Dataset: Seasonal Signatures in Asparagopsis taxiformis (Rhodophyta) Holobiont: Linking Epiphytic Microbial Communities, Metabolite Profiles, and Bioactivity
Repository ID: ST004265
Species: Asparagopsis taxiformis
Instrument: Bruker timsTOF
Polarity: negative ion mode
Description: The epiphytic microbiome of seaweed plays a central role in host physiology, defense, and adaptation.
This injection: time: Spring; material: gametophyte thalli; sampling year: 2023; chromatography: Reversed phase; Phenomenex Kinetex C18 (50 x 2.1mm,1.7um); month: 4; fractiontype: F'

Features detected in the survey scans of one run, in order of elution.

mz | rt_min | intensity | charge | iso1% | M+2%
472.6901 | 6.22 | 3.1e3 | - | - | -
518.6950 | 6.22 | 2.7e3 | - | - | -
296.8238 | 6.22 | 2.3e3 | - | - | -
300.8193 | 6.22 | 2.3e3 | - | - | -
728.5468 | 6.22 | 2.1e3 | - | - | -
718.5087 | 6.22 | 1.7e3 | - | - | -
720.5031 | 6.22 | 1.6e3 | - | - | -
722.5006 | 6.22 | 1.3e3 | - | - | -
312.8241 | 6.22 | 1.2e3 | - | - | -
206.1557 | 6.25 | 5.1e3 | - | - | -
602.5788 | 6.25 | 4.9e3 | - | - | -
600.5809 | 6.25 | 4.2e3 | - | - | -
618.4926 | 6.25 | 4.2e3 | - | - | -
620.4905 | 6.25 | 4.0e3 | - | - | -
598.5819 | 6.25 | 2.4e3 | - | - | -
616.4944 | 6.25 | 2.4e3 | - | - | -
622.4896 | 6.25 | 2.4e3 | - | - | -
418.6623 | 6.25 | 2.3e3 | - | - | -
313.1584 | 6.25 | 1.7e3 | - | - | -
726.5428 | 6.25 | 1.5e3 | - | - | -
260.1958 | 6.25 | 1.4e3 | - | - | -
500.7228 | 6.25 | 1.2e3 | - | - | -
153.1289 | 6.27 | 4.2e3 | - | - | -
399.1206 | 6.27 | 2.6e3 | - | - | -
292.1926 | 6.29 | 5.4e3 | - | - | -
636.7392 | 6.29 | 3.5e3 | - | - | -
352.2138 | 6.29 | 3.3e3 | - | - | -
628.7473 | 6.29 | 3.2e3 | - | - | -
197.1184 | 6.29 | 3.1e3 | - | - | -
415.1160 | 6.29 | 2.1e3 | - | - | -
430.7602 | 6.29 | 1.8e3 | - | - | -
242.8308 | 6.29 | 1.6e3 | - | - | -
762.4453 | 6.29 | 1.5e3 | - | - | -
340.7515 | 6.29 | 1.3e3 | - | - | -
624.5001 | 6.32 | 3.5e3 | - | - | -
594.6078 | 6.32 | 3.0e3 | - | - | -
624.5582 | 6.32 | 2.4e3 | - | - | -
626.4970 | 6.32 | 2.0e3 | - | - | -
596.6074 | 6.32 | 1.7e3 | - | - | -
117.9289 | 6.32 | 1.5e3 | - | - | -
